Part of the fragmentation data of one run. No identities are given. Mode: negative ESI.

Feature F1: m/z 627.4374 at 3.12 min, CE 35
Mass | 591.461 | 311.221 | 115.076 | 279.232 | 295.263 | 345.226 | 482.976 | 489.179 | 148.152 | 494.595 | 434.287 | 449.250 | 254.283 | 504.449 | 84.886
I | 100 | 79 | 57 | 49 | 36 | 32 | 16 | 15 | 15 | 15 | 15 | 14 | 14 | 14 | 13

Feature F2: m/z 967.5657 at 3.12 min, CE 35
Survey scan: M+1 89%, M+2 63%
Mass | 655.419 | 709.428 | 967.564 | 331.136 | 228.909 | 623.383 | 371.829 | 347.983 | 148.043 | 420.141 | 243.178 | 228.055 | 113.106
I | 100 | 34 | 25 | 24 | 22 | 20 | 18 | 17 | 17 | 17 | 16 | 15 | 11

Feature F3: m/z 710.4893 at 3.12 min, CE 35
Mass | 96.960 | 192.840 | 575.464 | 514.796 | 316.850 | 86.890 | 233.009 | 139.105 | 412.671
I | 100 | 77 | 70 | 69 | 69 | 69 | 66 | 66 | 62

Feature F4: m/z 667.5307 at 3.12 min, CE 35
Mass | 621.456 | 406.342 | 255.231 | 667.535 | 539.828 | 454.364 | 416.941 | 436.878 | 570.733 | 140.084 | 282.052 | 79.949 | 301.798 | 147.125
I | 100 | 49 | 48 | 37 | 36 | 34 | 32 | 30 | 29 | 28 | 28 | 27 | 25 | 25

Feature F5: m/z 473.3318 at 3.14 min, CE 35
Mass | 283.262 | 177.055 | 358.357 | 431.669 | 249.796 | 429.828 | 72.899
I | 100 | 88 | 45 | 43 | 41 | 38 | 37

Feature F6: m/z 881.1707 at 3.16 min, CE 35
Mass | 223.027 | 299.025 | 239.059 | 225.006 | 357.013 | 165.040 | 373.044 | 149.008 | 370.161 | 470.228 | 282.992 | 442.002 | 91.021 | 386.910 | 286.772 | 195.025 | 152.029 | 228.111
I | 100 | 52 | 46 | 46 | 42 | 39 | 29 | 19 | 19 | 17 | 15 | 14 | 14 | 13 | 13 | 12 | 12 | 12

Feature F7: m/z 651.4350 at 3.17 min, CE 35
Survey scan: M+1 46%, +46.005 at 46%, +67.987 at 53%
Mass | 651.433 | 158.975 | 100.933 | 281.247 | 174.954 | 556.360 | 353.019 | 115.920 | 470.980 | 155.202 | 271.157 | 152.874 | 319.190 | 242.943 | 311.222 | 182.174
I | 100 | 40 | 33 | 22 | 21 | 20 | 17 | 16 | 16 | 15 | 15 | 15 | 15 | 15 | 15 | 14

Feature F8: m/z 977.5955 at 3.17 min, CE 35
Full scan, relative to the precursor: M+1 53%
Mass | 655.420 | 347.221 | 277.179 | 383.194 | 430.699 | 165.147 | 108.062
I | 100 | 23 | 22 | 22 | 21 | 17 | 11

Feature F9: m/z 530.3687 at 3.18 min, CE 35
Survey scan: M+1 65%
Mass | 96.960 | 278.989 | 85.894 | 262.879 | 409.890 | 217.063 | 123.889 | 97.121
I | 100 | 64 | 57 | 56 | 53 | 51 | 50 | 48

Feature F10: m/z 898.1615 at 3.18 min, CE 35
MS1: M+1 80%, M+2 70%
Mass | 826.308 | 495.686 | 630.395 | 404.970 | 137.932 | 103.964
I | 100 | 95 | 93 | 83 | 66 | 52

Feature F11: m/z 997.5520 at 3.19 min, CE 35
Mass | 961.579 | 578.318 | 100.933 | 951.588 | 163.883 | 292.259 | 295.134 | 253.215 | 431.170 | 105.016 | 108.104
I | 100 | 14 | 13 | 13 | 12 | 12 | 11 | 11 | 11 | 8 | 7

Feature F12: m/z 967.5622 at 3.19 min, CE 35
Mass | 655.417 | 355.753 | 897.105 | 336.368 | 372.277 | 113.013 | 184.036
I | 100 | 75 | 72 | 70 | 65 | 57 | 50

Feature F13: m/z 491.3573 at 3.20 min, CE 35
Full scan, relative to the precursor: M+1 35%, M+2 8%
Mass | 281.247 | 96.960 | 158.975 | 382.053 | 487.034 | 371.877 | 440.877 | 361.325 | 373.909
I | 100 | 90 | 63 | 57 | 53 | 52 | 52 | 49 | 48

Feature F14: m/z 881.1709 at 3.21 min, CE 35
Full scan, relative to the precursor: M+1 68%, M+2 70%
Mass | 223.028 | 225.006 | 679.434 | 722.193 | 557.633 | 357.697 | 233.769 | 218.861 | 306.010 | 247.164 | 369.156 | 380.832 | 268.865 | 151.163 | 120.127 | 109.859 | 115.943
I | 100 | 60 | 56 | 50 | 50 | 48 | 47 | 46 | 45 | 45 | 44 | 44 | 43 | 40 | 37 | 29 | 28

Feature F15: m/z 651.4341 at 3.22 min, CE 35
Mass | 651.432 | 158.975 | 100.933 | 311.221 | 115.920 | 281.247 | 242.940 | 616.127 | 474.688 | 498.468 | 509.974 | 249.828 | 178.840 | 410.885 | 206.030 | 81.945
I | 100 | 96 | 65 | 40 | 36 | 36 | 36 | 31 | 31 | 30 | 29 | 28 | 26 | 26 | 26 | 24

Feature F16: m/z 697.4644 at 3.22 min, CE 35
Mass | 661.489 | 697.463 | 432.357 | 450.369 | 612.389 | 238.083 | 85.863 | 408.859 | 141.957 | 269.249 | 359.840 | 289.119 | 400.660
I | 100 | 58 | 39 | 29 | 22 | 17 | 17 | 17 | 16 | 15 | 15 | 15 | 15

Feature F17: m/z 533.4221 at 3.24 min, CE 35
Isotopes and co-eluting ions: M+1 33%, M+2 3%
Mass | 533.422 | 96.959 | 148.039 | 166.856 | 489.113 | 345.361 | 168.061 | 168.824 | 175.915 | 228.907 | 493.371 | 163.031 | 253.892
I | 100 | 7 | 1 | 1 | 1 | 1 | 1 | 1 | 1 | 1 | 1 | 1 | 1

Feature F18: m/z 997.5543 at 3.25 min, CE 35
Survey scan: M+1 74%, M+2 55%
Mass | 961.576 | 593.925 | 229.200 | 471.231 | 235.202 | 229.214 | 103.951
I | 100 | 12 | 12 | 11 | 11 | 9 | 7

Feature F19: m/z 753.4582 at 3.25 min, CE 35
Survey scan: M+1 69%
Mass | 158.974 | 100.933 | 115.920 | 330.164 | 433.704 | 376.662 | 551.253 | 260.833 | 240.057 | 241.790 | 170.932 | 189.190 | 143.170 | 118.890 | 102.902 | 96.882 | 94.900
I | 100 | 96 | 57 | 16 | 15 | 15 | 15 | 15 | 14 | 14 | 13 | 12 | 11 | 10 | 9 | 8 | 8

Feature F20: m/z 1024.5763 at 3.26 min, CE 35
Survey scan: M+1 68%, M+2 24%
Mass | 988.607 | 633.310 | 944.581 | 1008.844 | 275.753 | 429.487 | 234.944 | 290.337 | 640.407 | 254.313 | 133.824 | 103.878
I | 100 | 49 | 43 | 40 | 38 | 37 | 37 | 36 | 36 | 35 | 28 | 21

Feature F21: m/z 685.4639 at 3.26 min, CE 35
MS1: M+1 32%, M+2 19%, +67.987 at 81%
Mass | 649.488 | 424.352 | 685.464 | 406.342 | 454.360 | 411.258 | 112.985 | 237.914 | 529.325 | 545.654 | 131.980 | 125.092
I | 100 | 54 | 44 | 30 | 11 | 10 | 10 | 9 | 9 | 8 | 8 | 7

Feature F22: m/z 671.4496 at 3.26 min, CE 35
Mass | 635.473 | 671.450 | 649.492 | 128.889
I | 100 | 41 | 28 | 27

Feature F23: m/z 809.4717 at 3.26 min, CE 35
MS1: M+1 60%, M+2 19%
Mass | 158.974 | 100.933 | 115.920 | 631.321 | 497.932 | 575.981 | 281.024 | 674.552 | 184.198 | 166.144 | 126.846 | 165.817 | 121.865
I | 100 | 70 | 64 | 23 | 20 | 17 | 16 | 16 | 16 | 15 | 14 | 13 | 11

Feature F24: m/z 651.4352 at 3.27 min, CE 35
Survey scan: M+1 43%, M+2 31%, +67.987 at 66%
Mass | 651.434 | 281.248 | 311.222 | 343.186 | 178.840 | 174.955 | 249.203 | 100.933 | 109.951 | 293.205 | 515.857 | 548.936 | 223.278 | 96.877
I | 100 | 35 | 28 | 22 | 19 | 18 | 18 | 18 | 17 | 17 | 17 | 17 | 16 | 14

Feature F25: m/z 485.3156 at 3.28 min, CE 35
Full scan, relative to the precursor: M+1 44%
Mass | 368.258 | 116.050 | 485.313 | 132.045 | 298.867 | 167.063 | 261.706 | 134.908 | 120.953
I | 100 | 62 | 60 | 28 | 28 | 27 | 26 | 26 | 22

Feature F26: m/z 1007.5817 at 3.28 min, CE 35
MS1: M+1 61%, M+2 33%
Mass | 963.583 | 340.982 | 290.220 | 168.820 | 134.137
I | 100 | 33 | 30 | 29 | 22

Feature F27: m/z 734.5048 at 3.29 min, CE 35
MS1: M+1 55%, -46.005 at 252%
Mass | 649.488 | 424.352 | 406.339 | 549.769 | 586.904 | 549.659 | 177.034 | 120.129
I | 100 | 28 | 19 | 17 | 16 | 16 | 15 | 10

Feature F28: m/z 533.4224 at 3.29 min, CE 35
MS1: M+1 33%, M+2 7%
Mass | 533.422 | 96.959 | 173.407 | 487.331
I | 100 | 7 | 3 | 1

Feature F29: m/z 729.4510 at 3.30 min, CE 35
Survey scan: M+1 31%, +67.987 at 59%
Mass | 281.249 | 661.468 | 311.223 | 615.463 | 112.986 | 593.482 | 293.212 | 542.575 | 621.087 | 252.167 | 314.175 | 619.934 | 84.985
I | 100 | 92 | 74 | 64 | 43 | 31 | 16 | 11 | 9 | 8 | 8 | 8 | 7

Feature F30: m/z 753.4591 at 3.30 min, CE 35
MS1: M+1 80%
Mass | 158.974 | 100.933 | 115.920 | 592.624 | 337.218 | 474.157 | 310.767 | 316.807 | 205.939 | 361.986 | 171.145 | 161.098 | 112.985 | 117.056 | 101.112
I | 100 | 71 | 62 | 15 | 11 | 11 | 10 | 10 | 9 | 9 | 9 | 8 | 7 | 7 | 6

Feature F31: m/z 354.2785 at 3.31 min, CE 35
Mass | 354.279 | 268.964 | 127.009 | 331.797 | 158.186 | 182.199 | 124.118 | 319.903 | 343.993
I | 100 | 6 | 6 | 6 | 6 | 5 | 5 | 5 | 5

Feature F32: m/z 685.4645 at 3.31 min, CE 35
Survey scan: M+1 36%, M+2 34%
Mass | 649.488 | 685.464 | 424.352 | 406.341 | 454.362 | 411.258 | 255.231 | 168.113 | 130.086 | 186.123 | 298.248 | 229.154 | 478.161 | 501.742 | 590.815 | 382.340 | 323.269 | 115.974
I | 100 | 55 | 39 | 35 | 13 | 7 | 6 | 5 | 5 | 5 | 3 | 3 | 3 | 3 | 3 | 3 | 3 | 3

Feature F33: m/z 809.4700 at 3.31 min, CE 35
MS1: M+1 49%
Mass | 158.974 | 100.933 | 115.920 | 456.506 | 125.165 | 161.889 | 111.103 | 96.007
I | 100 | 65 | 32 | 9 | 8 | 7 | 6 | 5

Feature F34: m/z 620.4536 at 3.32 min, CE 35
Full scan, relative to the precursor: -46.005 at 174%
Mass | 620.454 | 350.236 | 574.454 | 340.257 | 339.252 | 293.212 | 472.377 | 320.253 | 77.922 | 165.018
I | 100 | 17 | 13 | 8 | 7 | 7 | 7 | 6 | 6 | 6

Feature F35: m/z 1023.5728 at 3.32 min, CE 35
Mass | 988.610 | 732.634 | 933.787 | 617.258 | 299.202 | 562.895 | 639.782 | 798.672 | 196.207 | 679.728 | 339.052 | 190.855 | 152.895 | 152.955 | 107.974
I | 100 | 97 | 94 | 92 | 89 | 88 | 86 | 84 | 82 | 80 | 76 | 75 | 67 | 65 | 46

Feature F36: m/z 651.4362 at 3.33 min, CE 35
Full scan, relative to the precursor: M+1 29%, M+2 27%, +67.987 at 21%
Mass | 651.437 | 281.247 | 591.481 | 311.222 | 606.113 | 215.828 | 265.915 | 295.280 | 475.910 | 583.090 | 638.368 | 135.818 | 270.736 | 165.948
I | 100 | 54 | 36 | 34 | 22 | 20 | 19 | 19 | 18 | 18 | 18 | 17 | 17 | 15

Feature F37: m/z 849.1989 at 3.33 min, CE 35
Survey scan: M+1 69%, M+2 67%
Mass | 223.027 | 165.040 | 239.058 | 149.009 | 225.007 | 388.221 | 299.024 | 91.021 | 408.173 | 481.089 | 225.095 | 103.066 | 95.901 | 97.131 | 90.115
I | 100 | 55 | 32 | 28 | 24 | 21 | 20 | 19 | 17 | 17 | 15 | 11 | 10 | 9 | 8

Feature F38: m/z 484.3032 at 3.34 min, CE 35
Mass | 132.045 | 153.022 | 368.259 | 439.332 | 413.407 | 348.173 | 170.065 | 150.179 | 171.136
I | 100 | 68 | 59 | 49 | 40 | 35 | 33 | 33 | 31

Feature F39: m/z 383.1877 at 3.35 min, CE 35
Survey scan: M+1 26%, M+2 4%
Mass | 383.188 | 116.928 | 99.925 | 100.933 | 84.938 | 115.920 | 339.198 | 371.188 | 353.177 | 321.187
I | 100 | 31 | 8 | 6 | 3 | 3 | 3 | 2 | 1 | 1

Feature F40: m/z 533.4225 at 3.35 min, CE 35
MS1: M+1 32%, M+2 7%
Mass | 533.422 | 96.959 | 173.409 | 147.311
I | 100 | 5 | 3 | 2

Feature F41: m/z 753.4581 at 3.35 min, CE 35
Mass | 707.529 | 413.220 | 158.975 | 481.208 | 452.843 | 425.276 | 460.775 | 280.853 | 328.278 | 100.933 | 317.840 | 129.904 | 129.073 | 99.014 | 93.119 | 103.853 | 97.002 | 90.048
I | 100 | 45 | 22 | 19 | 19 | 19 | 18 | 18 | 18 | 18 | 17 | 14 | 11 | 10 | 9 | 8 | 8 | 8

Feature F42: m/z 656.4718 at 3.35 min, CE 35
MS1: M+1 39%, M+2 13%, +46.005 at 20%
Mass | 588.429 | 379.992 | 102.001 | 389.196 | 564.950 | 148.187 | 618.476 | 202.818
I | 100 | 25 | 25 | 23 | 22 | 22 | 21 | 21

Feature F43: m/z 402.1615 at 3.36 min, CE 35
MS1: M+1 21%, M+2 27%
Mass | 402.162 | 118.899 | 366.185 | 119.907 | 99.925 | 356.323 | 293.029 | 352.152 | 388.990
I | 100 | 20 | 19 | 8 | 7 | 6 | 5 | 4 | 4

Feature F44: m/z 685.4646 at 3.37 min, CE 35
Mass | 649.488 | 685.465 | 255.231 | 406.342 | 424.353 | 413.219 | 174.955 | 507.316 | 209.117 | 130.087 | 639.410 | 481.208 | 649.542 | 615.036 | 542.134 | 138.179 | 205.884 | 133.882
I | 100 | 55 | 51 | 45 | 36 | 23 | 14 | 14 | 14 | 11 | 10 | 10 | 8 | 7 | 7 | 6 | 6 | 6

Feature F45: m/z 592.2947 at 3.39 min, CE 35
Mass | 592.295 | 283.263 | 251.998 | 309.206 | 548.305 | 281.247 | 312.225 | 311.221 | 310.209 | 226.019 | 488.248 | 279.232 | 282.251 | 462.269 | 292.198 | 520.311 | 171.102 | 291.195
I | 100 | 28 | 26 | 24 | 23 | 22 | 20 | 20 | 15 | 13 | 13 | 11 | 10 | 10 | 8 | 7 | 7 | 6

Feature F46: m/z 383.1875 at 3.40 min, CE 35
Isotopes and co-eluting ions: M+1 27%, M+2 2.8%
Mass | 383.188 | 116.928 | 99.925 | 100.933 | 115.920 | 84.938 | 339.198 | 371.188 | 253.252 | 353.177 | 321.188
I | 100 | 36 | 11 | 7 | 4 | 3 | 3 | 2 | 1 | 1 | 1

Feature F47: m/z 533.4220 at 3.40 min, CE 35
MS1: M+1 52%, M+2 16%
Mass | 533.422 | 96.959 | 260.872 | 93.947 | 323.294 | 521.458 | 72.924 | 145.001 | 244.134 | 212.784 | 476.372 | 204.210 | 74.897 | 108.031 | 191.769 | 383.379 | 108.859
I | 100 | 7 | 3 | 2 | 2 | 2 | 2 | 2 | 2 | 2 | 2 | 2 | 2 | 2 | 2 | 2 | 2

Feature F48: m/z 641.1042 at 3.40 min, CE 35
Mass | 309.279 | 463.272 | 595.368 | 373.043 | 357.013 | 505.318 | 299.025 | 223.027 | 555.264 | 623.184 | 282.994 | 462.125 | 280.690 | 165.040 | 637.095 | 278.048 | 149.008 | 580.243
I | 100 | 62 | 47 | 47 | 37 | 36 | 29 | 18 | 13 | 12 | 12 | 11 | 10 | 10 | 10 | 10 | 9 | 9

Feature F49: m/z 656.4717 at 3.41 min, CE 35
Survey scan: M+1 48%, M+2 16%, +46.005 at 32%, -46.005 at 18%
Mass | 504.613 | 543.680 | 202.067 | 515.758 | 517.775 | 608.668 | 345.790 | 442.883 | 169.105
I | 100 | 95 | 90 | 90 | 89 | 88 | 85 | 84 | 81

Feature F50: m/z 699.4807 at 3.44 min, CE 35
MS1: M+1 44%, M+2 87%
Mass | 663.509 | 699.486 | 424.355 | 406.345 | 130.088 | 454.367 | 168.114 | 186.125 | 425.278 | 312.265 | 254.249 | 323.269 | 199.181 | 455.035 | 603.322 | 415.194 | 582.313 | 600.440
I | 100 | 59 | 55 | 45 | 10 | 10 | 8 | 8 | 8 | 6 | 5 | 4 | 4 | 3 | 3 | 3 | 3 | 3

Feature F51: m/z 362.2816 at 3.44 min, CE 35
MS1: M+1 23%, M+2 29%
Mass | 61.988 | 87.009 | 242.948 | 299.931 | 145.055 | 184.847 | 156.131 | 68.004
I | 100 | 28 | 28 | 27 | 27 | 25 | 25 | 25

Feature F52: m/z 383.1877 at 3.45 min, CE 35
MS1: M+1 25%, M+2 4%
Mass | 383.188 | 116.928 | 99.925 | 100.933 | 115.920 | 339.198 | 84.938 | 371.188 | 353.176 | 253.252
I | 100 | 37 | 9 | 6 | 4 | 3 | 2 | 2 | 1 | 1

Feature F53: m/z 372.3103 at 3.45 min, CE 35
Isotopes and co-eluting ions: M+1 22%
Mass | 179.127 | 70.072 | 80.950 | 299.971
I | 100 | 98 | 93 | 90

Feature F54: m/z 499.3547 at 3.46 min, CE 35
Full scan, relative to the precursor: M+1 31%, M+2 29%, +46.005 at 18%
Mass | 297.339 | 193.089 | 275.333 | 229.869 | 184.236 | 131.138 | 175.205
I | 100 | 97 | 94 | 83 | 82 | 74 | 72

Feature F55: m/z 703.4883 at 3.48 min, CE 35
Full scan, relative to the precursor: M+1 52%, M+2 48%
Mass | 255.232 | 322.845 | 287.065 | 533.952 | 92.956 | 107.129 | 246.098
I | 100 | 75 | 66 | 64 | 64 | 63 | 57

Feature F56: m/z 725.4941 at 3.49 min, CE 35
Mass | 689.525 | 725.502 | 432.361 | 450.371 | 480.380 | 130.087 | 281.248 | 312.265 | 168.114 | 599.714 | 133.022 | 647.203 | 185.989
I | 100 | 50 | 45 | 32 | 15 | 13 | 10 | 10 | 9 | 8 | 8 | 8 | 8

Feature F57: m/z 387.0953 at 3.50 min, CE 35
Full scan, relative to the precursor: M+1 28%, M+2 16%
Mass | 165.040 | 149.009 | 356.012 | 197.992 | 322.679 | 93.001 | 337.722 | 66.029 | 355.311 | 111.106 | 91.021 | 106.934
I | 100 | 93 | 14 | 14 | 13 | 12 | 12 | 11 | 11 | 11 | 11 | 10

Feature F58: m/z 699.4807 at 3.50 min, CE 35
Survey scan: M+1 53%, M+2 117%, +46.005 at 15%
Mass | 663.509 | 424.356 | 699.487 | 406.345 | 337.312 | 454.366 | 312.267 | 389.433 | 186.125 | 450.679 | 239.983 | 175.178 | 125.134 | 149.825 | 145.948
I | 100 | 52 | 49 | 36 | 13 | 13 | 12 | 12 | 11 | 10 | 10 | 10 | 9 | 8 | 8

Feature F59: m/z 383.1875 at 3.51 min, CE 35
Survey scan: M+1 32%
Mass | 383.188 | 116.928 | 125.142 | 67.040 | 117.089 | 365.341
I | 100 | 27 | 10 | 9 | 9 | 8

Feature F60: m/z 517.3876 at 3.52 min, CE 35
Mass | 517.388 | 112.985 | 164.047 | 413.340 | 244.886 | 306.378 | 502.594 | 494.845 | 299.144 | 410.687
I | 100 | 33 | 28 | 28 | 12 | 12 | 10 | 10 | 9 | 9

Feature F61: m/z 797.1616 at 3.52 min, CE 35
Mass | 112.985 | 615.456 | 671.290 | 336.664 | 502.045 | 187.810 | 341.785 | 504.553 | 148.160 | 116.065 | 94.950 | 105.055 | 103.921 | 89.905
I | 100 | 76 | 50 | 37 | 35 | 35 | 34 | 34 | 30 | 23 | 21 | 20 | 20 | 17

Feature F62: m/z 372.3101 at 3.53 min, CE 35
Mass | 108.045 | 354.158 | 208.961 | 316.237 | 69.985 | 368.257 | 173.784 | 306.363 | 96.999 | 111.129 | 296.721
I | 100 | 11 | 11 | 10 | 10 | 10 | 10 | 9 | 9 | 9 | 9

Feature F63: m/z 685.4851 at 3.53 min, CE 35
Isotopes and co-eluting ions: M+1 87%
Mass | 255.231 | 649.490 | 112.985 | 577.540 | 507.314 | 477.674 | 386.077 | 275.816
I | 100 | 92 | 84 | 68 | 64 | 62 | 59 | 57

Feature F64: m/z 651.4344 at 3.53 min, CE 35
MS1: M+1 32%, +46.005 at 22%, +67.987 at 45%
Mass | 651.435 | 174.955 | 311.221 | 192.112 | 485.034 | 310.929 | 111.103 | 319.196 | 171.102 | 511.159 | 540.458 | 597.010 | 135.972 | 137.887
I | 100 | 26 | 24 | 19 | 19 | 19 | 19 | 18 | 17 | 17 | 17 | 16 | 16 | 15

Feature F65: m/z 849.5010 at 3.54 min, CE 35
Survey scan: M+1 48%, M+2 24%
Mass | 158.974 | 100.933 | 115.920 | 313.109 | 255.231 | 597.276 | 323.125 | 254.292 | 232.939 | 210.152 | 156.031 | 140.140 | 100.891 | 97.116 | 92.964
I | 100 | 98 | 54 | 13 | 11 | 11 | 11 | 10 | 10 | 10 | 10 | 8 | 6 | 6 | 5

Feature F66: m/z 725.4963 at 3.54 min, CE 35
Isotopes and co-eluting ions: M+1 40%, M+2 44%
Mass | 689.525 | 725.502 | 432.361 | 450.372 | 480.382 | 168.114 | 425.278 | 130.087 | 349.286 | 199.182 | 312.266 | 280.265 | 282.006 | 381.289 | 487.817 | 556.932 | 262.978 | 210.093
I | 100 | 63 | 45 | 39 | 19 | 10 | 8 | 6 | 6 | 5 | 5 | 4 | 4 | 4 | 4 | 4 | 4 | 4

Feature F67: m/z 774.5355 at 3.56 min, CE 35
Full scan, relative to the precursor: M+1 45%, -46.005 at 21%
Mass | 689.519 | 432.355 | 450.368 | 480.378 | 605.903 | 221.880 | 100.933 | 129.108 | 125.152 | 114.119 | 110.046
I | 100 | 28 | 19 | 17 | 14 | 12 | 12 | 11 | 10 | 9 | 8

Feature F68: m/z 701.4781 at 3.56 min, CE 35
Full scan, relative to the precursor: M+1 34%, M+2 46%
Mass | 247.881 | 344.811 | 255.999 | 86.116 | 354.680 | 112.131
I | 100 | 97 | 95 | 95 | 89 | 81

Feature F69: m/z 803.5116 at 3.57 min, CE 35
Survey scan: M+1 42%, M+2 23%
Mass | 112.985 | 682.750 | 500.958 | 154.949 | 194.014 | 190.920 | 128.858 | 115.097 | 119.931 | 112.922 | 115.867 | 95.966
I | 100 | 60 | 52 | 49 | 46 | 44 | 39 | 35 | 35 | 32 | 32 | 26

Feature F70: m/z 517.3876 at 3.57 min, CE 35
Mass | 112.985 | 517.388 | 320.910 | 301.150 | 126.062 | 350.216 | 312.783 | 119.152
I | 100 | 72 | 24 | 22 | 22 | 22 | 22 | 21

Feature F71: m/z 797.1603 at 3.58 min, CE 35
Mass | 281.247 | 112.985 | 311.221 | 615.459 | 332.885 | 454.374 | 493.771 | 511.172 | 237.832 | 324.948 | 103.128 | 119.956 | 96.928 | 104.050
I | 100 | 93 | 75 | 74 | 61 | 53 | 49 | 49 | 46 | 45 | 35 | 35 | 30 | 28

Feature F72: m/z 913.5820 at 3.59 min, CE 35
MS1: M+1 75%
Mass | 913.580 | 257.153 | 605.384 | 276.128 | 725.565 | 522.174 | 455.945 | 687.665 | 203.208 | 105.864 | 106.067 | 94.950
I | 100 | 31 | 15 | 11 | 10 | 9 | 9 | 9 | 8 | 5 | 5 | 4

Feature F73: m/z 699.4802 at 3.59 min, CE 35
Mass | 699.487 | 663.509 | 223.028 | 285.037 | 438.994 | 266.804 | 153.105
I | 100 | 91 | 50 | 49 | 47 | 40 | 37

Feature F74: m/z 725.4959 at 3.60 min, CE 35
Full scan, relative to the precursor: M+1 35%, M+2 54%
Mass | 689.525 | 725.502 | 450.372 | 432.361 | 480.381 | 168.114 | 186.125 | 191.237 | 495.128 | 642.843 | 452.860 | 292.364 | 614.906 | 130.087 | 198.804 | 253.980 | 92.007
I | 100 | 79 | 51 | 48 | 17 | 11 | 11 | 10 | 9 | 9 | 8 | 8 | 8 | 8 | 8 | 8 | 8

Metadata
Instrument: Obitrap ID-X Tribrid
Run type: pooled QC
Method: HILIC, negative ESI, metabolomics
Run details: material: Bone
Project: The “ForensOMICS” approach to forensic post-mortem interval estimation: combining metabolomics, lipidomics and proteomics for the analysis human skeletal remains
